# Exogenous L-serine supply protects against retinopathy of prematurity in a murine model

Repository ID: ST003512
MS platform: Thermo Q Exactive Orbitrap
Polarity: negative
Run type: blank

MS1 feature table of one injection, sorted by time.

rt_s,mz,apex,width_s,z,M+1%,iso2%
300,85.040,1.8e4,18,-,-,-
300,78.385,1.7e4,17,-,-,-
300,134.863,1.4e4,22,-,-,-
300,202.108,1.4e4,25,-,-,-
300,205.083,1.4e4,14,-,-,-
300,203.067,1.3e4,25,-,-,-
300,100.984,1.3e4,37,-,-,-
300,827.898,1.2e4,7,-,-,-
300,629.251,1.1e4,65,-,-,-
300,100.681,1.1e4,67,-,-,-
300,906.117,1.0e4,51,-,-,-
302,67.029,2.9e4,26,-,-,-
302,187.098,2.3e4,36,-,-,-
302,203.075,1.7e4,63,-,-,-
302,305.126,1.6e4,22,-,-,-
302,78.386,1.5e4,25,-,-,-
302,73.028,1.3e4,48,-,-,-
302,258.099,1.3e4,17,-,-,-
302,204.051,1.2e4,48,-,-,-
302,229.108,1.1e4,8,-,-,-
302,280.130,9.7e3,8,-,-,-
302,132.083,9.5e3,48,-,-,-
302,118.992,8.1e3,23,-,-,-
303,109.051,1.8e4,47,-,-,-
303,126.066,1.6e4,35,-,-,-
303,239.068,1.3e4,24,-,-,-
303,117.927,1.1e4,38,-,-,-
303,165.066,9.7e3,10,-,-,-
303,91.013,8.8e3,39,-,-,-
304,280.094,1.0e4,18,-,-,-
304,213.096,1.0e4,17,-,-,-
305,267.232,1.3e4,44,-,-,-
307,206.104,1.2e4,12,-,-,-
307,93.019,1.1e4,20,-,-,-
307,143.070,1.0e4,12,-,-,-
307,216.051,9.9e3,9,-,-,-
307,215.075,9.6e3,36,-,-,-
308,85.003,2.6e4,14,-,-,-
308,153.029,1.9e4,15,-,-,-
308,189.040,1.5e4,111,-,-,-
308,155.045,1.4e4,12,-,-,-
308,153.077,1.1e4,15,-,-,-
308,109.003,1.0e4,15,-,-,-
309,85.998,2.4e4,61,-,-,-
309,221.030,1.3e4,37,-,-,-
309,234.931,1.2e4,17,-,-,-
309,108.046,8.4e3,11,-,-,-
311,204.999,2.9e4,301,-,-,-
311,233.923,1.7e4,63,-,-,-
311,178.982,1.6e4,38,-,-,-
311,127.896,1.4e4,14,-,-,-
311,183.030,1.2e4,15,-,-,-
311,232.119,1.1e4,14,-,-,-
311,370.868,8.7e3,9,-,-,-
311,119.039,8.1e3,38,-,-,-
312,139.006,2.0e4,81,-,-,-
312,217.835,1.8e4,23,-,-,-
312,256.960,1.5e4,63,-,-,-
312,88.489,1.4e4,38,-,-,-
312,143.081,1.2e4,30,-,-,-
312,353.953,1.1e4,27,-,-,-
312,271.130,1.1e4,49,-,-,-
312,234.920,1.1e4,15,-,-,-
312,327.190,1.1e4,8,-,-,-
313,84.709,1.5e4,41,-,-,-
313,110.071,1.3e4,20,-,-,-
313,291.111,1.2e4,20,-,-,-
313,156.030,1.2e4,27,-,-,-
313,185.065,9.4e3,10,-,-,-
315,114.018,2.9e4,23,-,-,-
315,97.003,2.3e4,15,-,-,-
315,180.040,1.3e4,15,-,-,-
315,121.003,1.2e4,95,-,-,-
315,221.888,1.1e4,63,-,-,-
315,128.034,1.1e4,25,-,-,-
315,72.008,9.3e3,8,-,-,-
315,293.890,7.9e3,7,-,-,-
316,176.928,1.3e4,8,-,-,-
316,112.984,1.2e4,40,-,-,-
316,235.073,1.1e4,34,-,-,-
316,187.107,1.0e4,15,-,-,-
317,94.996,2.3e4,44,-,-,-
317,262.084,7.6e3,11,-,-,-
319,227.093,8.9e3,22,-,-,-
319,91.045,7.2e3,10,-,-,-
320,188.065,1.4e4,40,-,-,-
320,203.833,1.3e4,19,-,-,-
320,401.077,1.3e4,59,-,-,-
320,132.031,1.1e4,23,-,-,-
320,574.935,7.2e3,8,-,-,-
322,159.885,3.1e4,9,-,-,-
322,249.088,2.3e4,35,-,-,-
322,103.029,1.6e4,12,-,-,-
322,256.119,1.3e4,39,-,-,-
322,265.120,1.2e4,34,-,-,-
322,202.108,1.1e4,32,-,-,-
322,129.032,1.1e4,17,-,-,-
322,827.900,1.1e4,8,-,-,-
322,115.578,1.0e4,41,-,-,-
322,132.032,1.0e4,15,-,-,-
322,109.060,9.7e3,110,-,-,-
322,187.217,9.5e3,8,-,-,-
322,258.098,9.4e3,26,-,-,-
322,279.669,9.3e3,11,-,-,-
322,258.110,7.6e3,19,-,-,-
323,223.871,2.5e4,8,-,-,-
324,158.058,1.3e4,32,-,-,-
324,238.057,1.2e4,17,-,-,-
324,178.097,8.6e3,17,-,-,-
326,129.054,1.2e4,36,-,-,-
326,249.889,1.1e4,8,-,-,-
326,109.003,9.1e3,20,-,-,-
326,236.952,7.6e3,13,-,-,-
326,131.008,6.8e3,24,-,-,-
327,277.001,1.3e4,23,-,-,-
327,396.145,9.0e3,13,-,-,-
328,222.062,2.3e4,15,-,-,-
328,240.073,1.1e4,9,-,-,-
328,251.821,1.1e4,7,-,-,-
328,194.947,1.1e4,7,-,-,-
328,252.073,9.7e3,12,-,-,-
328,245.078,8.9e3,13,-,-,-
328,159.049,7.6e3,23,-,-,-
330,152.918,2.8e4,12,-,-,-
330,161.912,2.0e4,9,-,-,-
330,236.078,1.1e4,20,-,-,-
330,243.898,9.5e3,11,-,-,-
330,145.014,6.6e3,27,-,-,-
331,339.926,2.1e4,15,-,-,-
331,231.942,2.0e4,12,-,-,-
331,134.046,1.9e4,21,-,-,-
331,279.084,1.4e4,19,-,-,-
331,191.106,9.2e3,27,-,-,-
331,226.057,9.1e3,16,-,-,-
331,188.020,8.3e3,28,-,-,-
331,201.096,8.0e3,16,-,-,-
331,93.019,7.2e3,20,-,-,-
332,135.988,2.3e4,12,-,-,-
332,203.075,1.4e4,80,-,-,-
332,210.924,1.4e4,9,-,-,-
332,235.974,1.4e4,13,-,-,-
332,256.068,9.7e3,13,-,-,-
332,162.049,8.4e3,12,-,-,-
332,91.012,7.9e3,24,-,-,-
332,108.027,7.7e3,12,-,-,-
332,106.003,6.6e3,12,-,-,-
334,208.926,2.7e4,9,-,-,-
334,104.016,1.8e4,16,-,-,-
334,96.019,1.3e4,24,-,-,-
334,254.104,1.2e4,28,-,-,-
334,99.001,1.2e4,8,-,-,-
334,83.038,1.1e4,21,-,-,-
334,74.023,9.8e3,5,-,-,-
334,254.220,8.4e3,18,-,-,-
334,85.003,8.3e3,9,-,-,-
335,189.040,8.6e3,36,-,-,-
336,120.032,8.6e3,24,-,-,-
339,87.044,2.9e4,28,-,-,-
339,267.885,1.5e4,16,-,-,-
339,265.887,1.5e4,19,-,-,-
339,176.954,6.9e3,7,-,-,-
340,151.983,8.5e3,8,-,-,-
340,231.088,7.2e3,12,-,-,-
342,87.007,9.6e3,19,-,-,-
343,103.039,1.4e4,45,-,-,-
343,110.071,8.5e3,17,-,-,-
343,308.125,5.6e3,16,-,-,-
344,279.110,1.0e4,11,-,-,-
344,103.029,8.2e3,7,-,-,-
344,92.013,8.1e3,11,-,-,-
344,76.957,6.8e3,15,-,-,-
344,293.126,6.3e3,11,-,-,-
344,229.108,5.4e3,13,-,-,-
344,91.013,5.0e3,13,-,-,-
348,134.042,1.0e4,29,-,-,-
348,161.054,6.7e3,16,-,-,-
350,124.006,1.3e4,15,-,-,-
350,187.107,7.1e3,15,-,-,-
350,174.961,6.3e3,5,-,-,-
351,183.030,1.2e4,49,-,-,-
351,83.010,9.8e3,53,-,-,-
351,276.099,9.5e3,20,-,-,-
351,172.087,7.3e3,8,-,-,-
351,323.168,5.4e3,8,-,-,-
352,144.019,1.0e4,40,-,-,-
352,85.003,8.0e3,13,-,-,-
354,396.864,8.4e3,8,-,-,-
354,150.049,8.4e3,9,-,-,-
355,128.034,7.1e3,22,-,-,-
356,125.054,1.2e4,20,-,-,-
356,335.901,9.6e3,24,-,-,-
356,76.981,8.6e3,36,-,-,-
356,205.083,8.4e3,22,-,-,-
356,265.120,8.0e3,15,-,-,-
356,245.078,7.9e3,8,-,-,-
356,309.152,6.5e3,14,-,-,-
356,262.084,6.2e3,12,-,-,-
358,198.864,7.7e3,20,-,-,-
359,227.093,1.1e4,18,-,-,-
359,267.232,9.6e3,16,-,-,-
